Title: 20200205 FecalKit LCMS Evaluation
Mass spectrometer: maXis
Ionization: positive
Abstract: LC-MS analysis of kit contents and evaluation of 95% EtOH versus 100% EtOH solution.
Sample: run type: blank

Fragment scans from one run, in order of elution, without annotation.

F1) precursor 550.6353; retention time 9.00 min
s (above 40% of base peak): [550.6282]
m (10-40%): [298.3342 / 313.1714]
w (below 10%): [107.9390 / 123.0193 / 167.9532 / 209.0653 / 243.1567 / 249.1422 / 270.9756 / 277.1221 / 295.1501 / 314.1796 / 323.1330 / 350.2027 / 418.2167 / 547.3478 / 547.3787]

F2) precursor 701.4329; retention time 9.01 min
s (above 40% of base peak): [701.4301]
m (10-40%): [369.7827]
w (below 10%): [153.0362 / 254.9978 / 265.1607 / 279.1042 / 311.1299 / 358.0511 / 358.7614 / 385.1756 / 390.1049 / 407.0831 / 411.2189 / 509.2942 / 587.5134 / 646.5027 / 699.4922 / 699.5865]

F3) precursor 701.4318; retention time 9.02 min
s (above 40% of base peak): [701.4346]
w (below 10%): [196.8428 / 242.1827 / 251.1135 / 260.8790 / 262.9089 / 267.1060 / 269.0880 / 323.1709 / 335.1380 / 341.0088 / 349.2562 / 355.0565 / 413.1807 / 511.1573 / 671.3823 / 698.5354 / 699.5460]

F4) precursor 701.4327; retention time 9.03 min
s (above 40% of base peak): [701.4315]
w (below 10%): [115.9354 / 146.9771 / 153.0080 / 242.8475 / 259.0445 / 295.1793 / 324.1780 / 327.1362 / 348.2901 / 395.1767 / 449.3132 / 456.8076 / 571.5153 / 629.6611 / 683.5586 / 699.3443 / 699.4849]

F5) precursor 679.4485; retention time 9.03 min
s (above 40% of base peak): [679.4532]
m (10-40%): [167.0869 / 179.0478 / 184.8854 / 211.0707 / 297.1321 / 328.0722 / 384.1386 / 437.1805 / 511.2585 / 512.2020 / 549.3014 / 563.3170 / 602.5258 / 605.3798 / 623.3861 / 676.5590 / 677.5668]

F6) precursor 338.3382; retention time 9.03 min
s (above 40% of base peak): [97.0724 / 321.3032]
m (10-40%): [83.0540 / 85.0708 / 95.0577 / 97.0356 / 100.0471 / 109.0742 / 111.0909 / 114.0666 / 121.0735 / 135.0928 / 149.1089 / 170.1329 / 177.1440 / 282.2664 / 303.2946 / 322.3097]

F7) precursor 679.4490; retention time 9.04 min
s (above 40% of base peak): [679.4495]
m (10-40%): [162.0741 / 168.1181 / 190.8848 / 280.2596 / 327.0627 / 345.1546 / 385.1852 / 439.1984 / 439.2569 / 495.2532 / 511.2579 / 567.3125 / 568.3232 / 623.3745 / 636.8206 / 677.2634 / 677.4218]

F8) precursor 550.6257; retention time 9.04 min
s (above 40% of base peak): [550.6254]
m (10-40%): [298.3401]
w (below 10%): [116.9641 / 179.0453 / 192.0628 / 216.9058 / 222.8785 / 247.9949 / 263.0525 / 269.1287 / 299.3400 / 336.8898 / 359.3292 / 399.0518 / 470.9483 / 547.4550 / 548.2260 / 548.3638]

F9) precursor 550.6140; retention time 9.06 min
s (above 40% of base peak): [80.9166 / 211.0795 / 251.1120 / 293.1179 / 298.3371 / 351.1780 / 547.3221]
m (10-40%): [120.0301 / 137.0333 / 173.0118 / 247.1570 / 249.2079 / 295.8887 / 316.9067 / 413.1433 / 461.2489 / 543.9821 / 547.3585]

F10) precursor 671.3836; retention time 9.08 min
s (above 40% of base peak): [671.3848]
m (10-40%): [669.2831 / 669.3505]
w (below 10%): [138.0391 / 250.9540 / 253.0882 / 269.1184 / 290.1259 / 311.1364 / 329.1498 / 342.7674 / 373.0934 / 427.1706 / 459.2223 / 466.8042 / 485.2274 / 633.0999 / 634.7779]

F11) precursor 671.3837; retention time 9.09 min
s (above 40% of base peak): [671.3848]
w (below 10%): [123.0149 / 123.0883 / 257.8824 / 265.1246 / 275.1047 / 291.0738 / 295.1062 / 346.9778 / 355.0079 / 367.1610 / 397.1773 / 429.3782 / 501.6742 / 535.2502 / 627.5662 / 669.3168 / 669.4252]

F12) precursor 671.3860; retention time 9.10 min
s (above 40% of base peak): [671.3843]
m (10-40%): [668.3569 / 669.3436 / 669.3837]
w (below 10%): [131.0840 / 233.0978 / 264.1650 / 317.2007 / 329.1571 / 377.2635 / 399.1729 / 410.2514 / 438.2557 / 600.9991 / 614.5771 / 668.6362 / 669.2975 / 669.5098]

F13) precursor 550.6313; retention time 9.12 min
s (above 40% of base peak): [550.6260]
w (below 10%): [185.0988 / 197.0546 / 209.0575 / 211.0858 / 216.0832 / 242.1306 / 298.3336 / 306.1664 / 334.8494 / 380.9840 / 394.7845 / 470.9925 / 517.4633 / 547.0400 / 547.2617 / 547.3218 / 548.4009]

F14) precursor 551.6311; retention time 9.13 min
s (above 40% of base peak): [551.6273]
m (10-40%): [298.3371]
w (below 10%): [146.9860 / 170.0722 / 177.0735 / 181.0592 / 296.3176 / 339.2399 / 360.7529 / 381.1837 / 408.9867 / 423.8925 / 469.2093 / 493.1998 / 504.4104 / 531.5145 / 549.0361 / 550.1111]

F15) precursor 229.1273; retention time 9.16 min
s (above 40% of base peak): [229.1262]
m (10-40%): [83.0526 / 90.9463 / 95.0522 / 97.0341 / 97.0715 / 114.0394 / 148.0641 / 171.0788 / 184.8757 / 195.1151 / 211.1123]
w (below 10%): [100.0486 / 175.1284 / 189.0931]

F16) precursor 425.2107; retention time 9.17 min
s (above 40% of base peak): [367.1672 / 425.2094]
m (10-40%): [80.9155 / 131.0424 / 137.0330 / 146.9808 / 219.1167 / 221.0979 / 225.0517 / 235.1132 / 237.1293 / 281.0833 / 293.1326 / 302.7907 / 366.1500 / 368.2075 / 423.1678 / 423.2328]

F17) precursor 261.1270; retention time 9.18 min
s (above 40% of base peak): [82.9164 / 90.9462 / 122.0712 / 125.0721 / 161.1109 / 162.9464 / 173.9917 / 192.0183 / 196.1265 / 201.0959 / 203.0848 / 220.0975]

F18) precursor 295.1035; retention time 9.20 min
s (above 40% of base peak): [293.1601 / 295.1030]
m (10-40%): [90.9442 / 99.0161 / 123.0153 / 123.0530 / 153.1402 / 158.9417 / 170.9646 / 179.0465 / 180.0550 / 195.0861 / 206.1448 / 226.9335 / 235.1143 / 237.0943 / 293.1200 / 293.2098]

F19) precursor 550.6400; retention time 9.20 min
s (above 40% of base peak): [298.3349]
m (10-40%): [80.9181 / 165.1405 / 170.0734 / 184.8632 / 224.0762 / 243.0806 / 245.1016 / 294.9418 / 299.3360 / 321.1236 / 323.1375 / 326.9456 / 381.1074 / 435.1895 / 547.3931 / 548.3623 / 548.6221]

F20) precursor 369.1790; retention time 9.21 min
s (above 40% of base peak): [237.0999 / 367.1658 / 369.1799]
m (10-40%): [80.9162 / 105.0085 / 137.0978 / 149.0792 / 163.0186 / 179.0493 / 195.0796 / 233.0842 / 282.8868 / 293.1447 / 311.1018 / 311.1766 / 323.0097 / 324.3363 / 367.2006]

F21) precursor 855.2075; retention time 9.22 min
s (above 40% of base peak): [855.2136]
m (10-40%): [184.8757 / 291.9706 / 357.0586 / 371.0895]
w (below 10%): [137.0384 / 137.0728 / 225.0225 / 235.1168 / 253.0969 / 293.1222 / 372.0954 / 373.0951 / 448.1099 / 851.4245 / 853.2721 / 853.5081 / 853.6754]

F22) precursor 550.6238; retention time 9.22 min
s (above 40% of base peak): [550.6270]
w (below 10%): [90.9480 / 135.9435 / 158.9396 / 203.0849 / 205.0193 / 225.8693 / 251.1469 / 271.1058 / 279.1092 / 281.1245 / 298.3376 / 323.1461 / 383.1201 / 417.2964 / 533.3785 / 547.3547 / 547.3998]

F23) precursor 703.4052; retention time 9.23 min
s (above 40% of base peak): [671.3885 / 672.3973 / 703.4098]
m (10-40%): [123.0579 / 125.0010 / 171.0239 / 256.8187 / 367.0940 / 427.1792 / 438.1869 / 439.1956 / 444.7672 / 496.2534 / 524.3502 / 673.3828 / 700.5885 / 701.4267 / 701.5811]

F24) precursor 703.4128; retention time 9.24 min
s (above 40% of base peak): [671.3846 / 672.3792 / 703.4120]
m (10-40%): [183.0437 / 284.8021 / 381.1834 / 483.2311 / 495.2518 / 551.3312 / 673.3861 / 701.3445 / 701.4318 / 701.4730 / 701.5493]
w (below 10%): [367.1993 / 389.2498 / 663.4697 / 700.5464]

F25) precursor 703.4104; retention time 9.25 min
s (above 40% of base peak): [671.3884 / 703.4113]
m (10-40%): [181.0692 / 239.0740 / 309.1584 / 658.9773 / 664.9492 / 672.3889 / 673.3904 / 685.4138 / 701.4420]
w (below 10%): [172.1094 / 175.1243 / 205.0260 / 237.0961 / 267.1773 / 311.1341 / 646.3623]

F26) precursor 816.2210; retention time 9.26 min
s (above 40% of base peak): [355.0603]
m (10-40%): [149.0211 / 221.0675 / 225.0332 / 239.0767 / 266.9929 / 267.9872 / 281.0419 / 284.9993 / 299.0510 / 326.9621 / 356.0602 / 357.0624 / 358.0634 / 415.0331 / 429.0808 / 503.1027]
w (below 10%): [400.9831]

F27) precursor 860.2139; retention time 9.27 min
s (above 40% of base peak): [856.2047 / 857.2154 / 858.2111]
m (10-40%): [97.0398 / 163.0533 / 860.2065]
w (below 10%): [146.9806 / 151.0893 / 181.0628 / 198.1052 / 248.1609 / 253.0957 / 271.1026 / 407.2293 / 583.4998 / 707.6409 / 763.4903 / 797.6799]

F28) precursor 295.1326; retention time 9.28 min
s (above 40% of base peak): [90.9489 / 123.0159 / 137.0350 / 178.0774 / 235.1132 / 237.0958 / 293.1248 / 293.2203]
m (10-40%): [95.0562 / 111.0885 / 137.0555 / 221.1140 / 226.9339 / 247.2234 / 251.0857 / 254.2692 / 267.1671 / 293.1631]

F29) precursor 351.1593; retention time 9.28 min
s (above 40% of base peak): [80.9152 / 249.0954 / 293.1243 / 349.1560 / 349.1838]
m (10-40%): [129.0396 / 178.0755 / 181.1012 / 190.8819 / 216.0751 / 217.1065 / 221.0965 / 233.0874 / 254.3022 / 293.1622 / 295.1383 / 303.1285 / 317.1606]

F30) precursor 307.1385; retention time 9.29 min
s (above 40% of base peak): [80.9167 / 307.1408]
m (10-40%): [82.9141 / 138.8825 / 191.0105 / 249.1358 / 305.1438 / 305.1997]
w (below 10%): [90.9485 / 97.0731 / 123.0911 / 151.0188 / 165.1396 / 169.0257 / 231.0449 / 250.1768 / 268.1224 / 291.1097]

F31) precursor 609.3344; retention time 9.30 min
s (above 40% of base peak): [609.3401]
m (10-40%): [80.9185 / 123.0180 / 154.9449 / 253.0995 / 319.1430 / 333.1716 / 339.1281 / 349.2287 / 361.1261 / 365.1886 / 421.4571 / 443.2035 / 459.2786 / 547.3130 / 607.3313 / 607.5353 / 607.6956]

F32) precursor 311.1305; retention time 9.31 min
s (above 40% of base peak): [137.0353 / 181.0691 / 193.0650 / 195.1603 / 251.1128 / 276.1110 / 309.1188]
m (10-40%): [82.9129 / 83.0537 / 85.0687 / 100.0135 / 123.0971 / 139.0509 / 209.0947 / 235.1179 / 275.0796 / 291.1743 / 293.0821]

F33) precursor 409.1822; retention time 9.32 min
s (above 40% of base peak): [80.9164 / 123.0155 / 179.0481 / 181.0641 / 197.0621 / 203.0860 / 205.0660 / 216.9072 / 220.1265 / 223.0756 / 235.0793 / 249.0974 / 251.1166 / 293.1224 / 295.1044 / 349.1722 / 351.1289 / 407.2159]

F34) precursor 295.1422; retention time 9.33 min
s (above 40% of base peak): [295.1409]
m (10-40%): [90.9492 / 158.9427 / 177.0687 / 219.0860 / 221.0947 / 235.1125 / 237.0971 / 293.1295 / 293.1629]
w (below 10%): [96.8943 / 96.9989 / 109.0374 / 141.0644 / 165.0760 / 177.9967 / 202.9629 / 248.1463]

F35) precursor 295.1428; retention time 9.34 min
s (above 40% of base peak): [237.0957 / 295.1403]
m (10-40%): [80.9173 / 90.9467 / 123.0159 / 124.0602 / 158.9397 / 179.0474 / 195.0798 / 223.0797 / 226.9427 / 235.1129 / 293.1259 / 293.1636]
w (below 10%): [174.9777 / 218.1065 / 221.0945 / 254.1242]

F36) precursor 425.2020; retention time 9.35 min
s (above 40% of base peak): [423.2263 / 425.2032]
m (10-40%): [123.0187 / 123.0528 / 181.0649 / 183.1229 / 192.0606 / 193.0663 / 237.0986 / 254.8127 / 295.1411 / 301.8989 / 307.1301 / 340.9567 / 367.1750 / 368.1667 / 369.1759 / 423.1920]

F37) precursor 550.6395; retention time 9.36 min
s (above 40% of base peak): [298.3358 / 299.3333 / 548.6078]
m (10-40%): [178.0793 / 213.0453 / 225.0885 / 233.1026 / 265.0871 / 279.1032 / 297.1093 / 323.1365 / 383.1366 / 464.6792 / 547.2776 / 547.3391 / 548.3372 / 548.4417 / 548.5076]

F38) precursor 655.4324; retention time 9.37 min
s (above 40% of base peak): [445.2661 / 655.4338]
m (10-40%): [255.1112 / 351.1650 / 446.2693 / 460.2891 / 653.3342 / 653.4731]
w (below 10%): [97.0382 / 138.8845 / 165.9029 / 183.0470 / 329.1424 / 357.1465 / 365.1546 / 427.1988 / 447.1620 / 652.3991]

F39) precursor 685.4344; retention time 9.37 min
s (above 40% of base peak): [685.4363]
m (10-40%): [98.0325 / 183.0381 / 191.0073 / 341.8634 / 371.1480 / 682.3417 / 683.3269 / 683.6128]
w (below 10%): [189.0336 / 205.1026 / 209.0835 / 239.0668 / 446.1533 / 453.1998 / 682.3867 / 683.3591 / 683.5381]

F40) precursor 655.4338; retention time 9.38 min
s (above 40% of base peak): [460.2904 / 655.4349]
m (10-40%): [445.2690 / 446.2712]
w (below 10%): [132.9622 / 193.0626 / 209.0580 / 223.0774 / 255.1179 / 311.1378 / 417.2321 / 447.2767 / 461.2901 / 462.2960 / 487.2158 / 653.3393 / 653.3632 / 653.5422]

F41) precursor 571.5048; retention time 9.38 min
s (above 40% of base peak): [571.5068]
m (10-40%): [209.0995 / 211.0813 / 269.1238 / 281.0030 / 327.1756 / 525.2498 / 568.4953 / 569.2943]
w (below 10%): [134.0803 / 153.1126 / 177.1187 / 195.0841 / 249.0970 / 253.1327 / 283.0367 / 361.2462 / 390.2031]

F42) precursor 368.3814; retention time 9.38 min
s (above 40% of base peak): [368.3813]
m (10-40%): [80.9163 / 84.0566 / 123.0156 / 135.0488 / 137.0320 / 219.0856 / 238.0954 / 255.1200 / 366.1593 / 366.2242]
w (below 10%): [97.0034 / 140.0825 / 161.0700 / 177.0660 / 195.0830 / 215.0433 / 366.2856]

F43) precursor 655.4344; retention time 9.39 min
s (above 40% of base peak): [655.4336]
m (10-40%): [445.2676 / 446.2668 / 460.2931]
w (below 10%): [123.0142 / 179.0445 / 189.0407 / 190.8870 / 253.0883 / 353.1676 / 371.1423 / 417.2307 / 444.2825 / 461.2931 / 462.3026 / 532.9885 / 653.3432 / 653.4086]

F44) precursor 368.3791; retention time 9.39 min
s (above 40% of base peak): [368.3798]
m (10-40%): [237.0910 / 293.1245]
w (below 10%): [80.9175 / 111.0543 / 116.0787 / 123.0138 / 174.0282 / 181.0654 / 228.2129 / 249.0934 / 256.1110 / 256.2627 / 281.1245 / 291.1481 / 295.1379 / 309.1209 / 366.1955]

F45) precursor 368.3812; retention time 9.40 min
s (above 40% of base peak): [368.3818]
w (below 10%): [80.9163 / 82.9125 / 123.0175 / 163.0534 / 179.0489 / 183.0449 / 221.1000 / 253.1318 / 267.0858 / 267.1039 / 295.1420 / 308.1182 / 309.1260 / 309.1588 / 351.2322 / 366.1520 / 366.3643]

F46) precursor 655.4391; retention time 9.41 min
s (above 40% of base peak): [655.4337]
m (10-40%): [237.0953 / 253.0895 / 261.0697 / 281.0874 / 339.1626 / 407.1562 / 420.9974 / 437.2113 / 445.2723 / 460.2863 / 653.2959 / 653.3741 / 653.4336]
w (below 10%): [250.0982 / 361.7834 / 369.1454 / 446.2796]

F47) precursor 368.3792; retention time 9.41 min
s (above 40% of base peak): [368.3802]
m (10-40%): [123.0178 / 137.0330]
w (below 10%): [80.9160 / 175.0092 / 179.0522 / 179.0832 / 181.0649 / 193.0679 / 193.0965 / 195.0792 / 208.8732 / 223.0763 / 253.0868 / 282.1434 / 307.1390 / 311.1082 / 366.3645]

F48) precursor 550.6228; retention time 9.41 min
s (above 40% of base peak): [550.6259]
w (below 10%): [123.0172 / 191.0159 / 232.2006 / 235.1212 / 237.1021 / 252.8619 / 294.1643 / 296.3190 / 298.3359 / 299.3407 / 387.2451 / 405.2148 / 437.2082 / 466.2291 / 536.0468 / 547.2851 / 548.3386]

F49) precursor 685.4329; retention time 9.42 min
s (above 40% of base peak): [685.4373]
m (10-40%): [173.0371 / 173.0616 / 180.8696 / 216.9335 / 232.1113 / 289.0597 / 329.1452 / 353.1640 / 361.1013 / 397.3481 / 435.2558 / 439.1864 / 626.2170 / 627.5600 / 683.3655 / 683.4741 / 683.5981]

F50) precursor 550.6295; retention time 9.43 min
s (above 40% of base peak): [550.6273]
m (10-40%): [298.3363]
w (below 10%): [80.9163 / 123.0182 / 166.0077 / 170.9377 / 231.0398 / 269.0926 / 277.1284 / 299.3328 / 311.1406 / 330.1367 / 345.1059 / 360.9285 / 364.0145 / 367.1516 / 376.2853 / 415.1892]

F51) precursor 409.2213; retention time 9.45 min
s (above 40% of base peak): [80.9164 / 123.0116 / 231.0501 / 261.1312 / 277.1306 / 291.1454 / 407.1375 / 407.1893 / 407.2589 / 407.3368]
m (10-40%): [103.0148 / 201.1350 / 209.0603 / 239.0721 / 253.1259 / 267.1853 / 309.1167 / 407.3091]

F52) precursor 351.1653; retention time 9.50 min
s (above 40% of base peak): [80.9169 / 123.0151 / 349.1894]
m (10-40%): [90.9461 / 123.0525 / 148.9627 / 155.1675 / 193.0664 / 203.0874 / 217.1062 / 223.0830 / 237.0867 / 266.1623 / 279.1189 / 282.2519 / 291.1461 / 323.1316 / 349.1455]

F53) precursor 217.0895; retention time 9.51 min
s (above 40% of base peak): [217.0878]
m (10-40%): [80.9133 / 90.9457]
w (below 10%): [82.9128 / 127.0881 / 132.9617 / 135.9044 / 148.0187 / 148.9075 / 163.0658 / 180.0791 / 189.1188 / 199.0758 / 200.0662]

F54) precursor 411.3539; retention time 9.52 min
s (above 40% of base peak): [409.2087 / 411.3541]
m (10-40%): [80.9164 / 81.0381 / 90.9491 / 96.0586 / 123.0157 / 139.0551 / 164.9892 / 195.0854 / 207.0787 / 237.0924 / 252.1213 / 267.0806 / 333.1195 / 353.1414 / 409.1711 / 409.2446]

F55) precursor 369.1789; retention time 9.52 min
s (above 40% of base peak): [369.1770]
m (10-40%): [79.9963 / 80.9150 / 123.0150 / 132.9695 / 177.0710 / 179.0496 / 197.0610 / 229.0231 / 295.1425 / 367.1656 / 367.1996]
w (below 10%): [124.9955 / 137.0345 / 179.1281 / 207.0832 / 313.0915 / 321.1939]

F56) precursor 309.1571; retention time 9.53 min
s (above 40% of base peak): [80.9174 / 82.9143 / 123.0143 / 307.1344 / 307.1734]
m (10-40%): [100.0435 / 137.0282 / 138.8809 / 140.8813 / 165.0316 / 193.1500 / 223.0764 / 249.1311 / 250.2027 / 251.1108 / 253.1316 / 266.2657 / 275.1132]

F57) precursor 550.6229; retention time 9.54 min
s (above 40% of base peak): [550.6254]
m (10-40%): [298.3344]
w (below 10%): [179.0854 / 183.0831 / 193.0619 / 195.0844 / 205.0288 / 213.9708 / 219.0053 / 237.0940 / 291.1384 / 299.3390 / 381.2185 / 383.1873 / 409.3508 / 493.1906 / 504.7570 / 548.3564]

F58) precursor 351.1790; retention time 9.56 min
s (above 40% of base peak): [123.0150 / 291.1441 / 293.1226 / 295.1437 / 349.1857 / 349.2621]
m (10-40%): [80.9172 / 117.9347 / 179.0874 / 181.0621 / 223.0749 / 223.9296 / 226.9375 / 251.1149 / 303.1916 / 334.1217 / 337.1154 / 349.0896]

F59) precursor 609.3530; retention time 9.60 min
s (above 40% of base peak): [87.0275 / 161.0725 / 193.0607 / 197.0571 / 221.0653 / 260.0188 / 276.2688 / 301.9404 / 333.1858 / 339.1349 / 346.1239 / 365.1064 / 441.2063 / 444.2340 / 607.3093 / 607.3948 / 607.5130 / 607.6903]

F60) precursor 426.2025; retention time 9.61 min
s (above 40% of base peak): [90.9480 / 123.0145 / 123.0588 / 124.0203 / 137.0373 / 164.0446 / 177.0683 / 179.0493 / 179.0871 / 181.0607 / 193.0996 / 205.0727 / 221.0941 / 223.0776 / 237.1049 / 267.1049 / 295.1372 / 424.2314]
